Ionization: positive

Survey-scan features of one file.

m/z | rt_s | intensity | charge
478.567 | 245 | 2.1e1 | -
322.181 | 247 | 2.7e1 | -
111.019 | 247 | 2.3e1 | -
841.102 | 247 | 1.4e1 | -
1066.169 | 247 | 2.4e1 | -
151.041 | 248 | 4.9e1 | -
141.965 | 248 | 2.8e1 | -
691.653 | 249 | 1.7e1 | -
618.069 | 249 | 5.9e1 | -
592.604 | 249 | 2.3e1 | -
620.085 | 249 | 1.4e1 | -
664.085 | 250 | 4.3e1 | -
1183.234 | 250 | 4.1e1 | -
592.112 | 250 | 3.2e1 | -
610.267 | 250 | 2.9e1 | -
330.554 | 250 | 2.8e1 | 2
310.041 | 250 | 2.1e1 | -
708.079 | 250 | 1.3e1 | -
1182.209 | 250 | 3.6e1 | -
1129.320 | 250 | 3.2e1 | -
1130.310 | 250 | 2.8e1 | -
618.564 | 250 | 1.3e1 | -
110.018 | 251 | 1.4e1 | -
581.149 | 251 | 2.5e1 | -
169.987 | 251 | 1.1e1 | -
593.146 | 253 | 1.7e1 | -
597.169 | 253 | 6.0e1 | -
177.058 | 254 | 2.3e1 | -
610.259 | 254 | 2.3e1 | -
158.003 | 254 | 1.6e1 | -
332.120 | 255 | 2.3e1 | -
757.226 | 255 | 1.7e1 | -
111.988 | 255 | 1.3e1 | -
168.066 | 255 | 1.8e1 | -
619.138 | 256 | 3.6e1 | -
633.125 | 257 | 2.5e1 | -
1246.265 | 257 | 2.4e1 | -
1247.245 | 257 | 1.4e1 | -
651.096 | 257 | 4.4e1 | -
529.049 | 257 | 3.9e1 | 1
1837.401 | 257 | 3.6e1 | -
1211.301 | 257 | 2.6e1 | -
946.165 | 257 | 1.7e1 | -
1241.234 | 257 | 1.4e1 | -
597.934 | 258 | 4.6e1 | -
536.246 | 258 | 3.3e1 | -
325.047 | 258 | 2.4e1 | -
533.181 | 258 | 1.5e1 | -
918.395 | 258 | 1.1e1 | -
317.070 | 258 | 2.7e1 | -
279.173 | 259 | 2.0e1 | -
339.078 | 260 | 2.7e1 | -
593.155 | 260 | 2.2e1 | -
612.172 | 260 | 1.5e1 | -
354.075 | 260 | 1.3e1 | -
128.954 | 260 | 4.6e1 | -
110.021 | 260 | 1.2e1 | -
611.171 | 261 | 3.3e1 | -
112.020 | 262 | 1.4e1 | -
102.016 | 262 | 1.1e1 | -
143.043 | 262 | 1.1e1 | -
779.192 | 263 | 3.9e1 | -
147.047 | 263 | 2.7e1 | -
1513.412 | 263 | 5.8e1 | -
449.104 | 263 | 2.0e1 | -
772.211 | 263 | 1.9e1 | -
757.479 | 263 | 1.8e1 | -
111.983 | 263 | 1.4e1 | -
755.190 | 264 | 5.1e1 | -
664.072 | 264 | 3.2e1 | -
1436.298 | 264 | 1.5e1 | -
1435.314 | 264 | 2.7e1 | -
143.111 | 264 | 2.1e1 | -
647.161 | 265 | 5.4e1 | -
801.187 | 265 | 4.7e1 | -
655.183 | 265 | 3.8e1 | -
628.815 | 265 | 3.3e1 | -
841.134 | 265 | 4.9e1 | 1
1304.273 | 265 | 3.3e1 | 1
340.050 | 265 | 2.5e1 | 1
663.137 | 265 | 2.2e1 | -
177.057 | 265 | 1.5e1 | -
657.176 | 266 | 2.0e1 | -
652.125 | 266 | 1.5e1 | -
678.596 | 266 | 1.2e1 | -
145.929 | 266 | 1.1e1 | -
186.962 | 268 | 3.0e1 | -
359.174 | 268 | 1.3e1 | -
155.034 | 268 | 1.2e1 | -
110.019 | 268 | 1.4e1 | -
130.971 | 269 | 5.1e1 | -
737.088 | 269 | 4.9e1 | -
611.158 | 269 | 2.9e1 | -
802.235 | 270 | 3.7e1 | -
141.964 | 270 | 3.0e1 | 1
654.143 | 271 | 1.9e1 | -
115.967 | 271 | 1.4e1 | -
567.169 | 271 | 3.0e1 | -
405.136 | 271 | 2.1e1 | -
332.227 | 271 | 2.0e1 | -
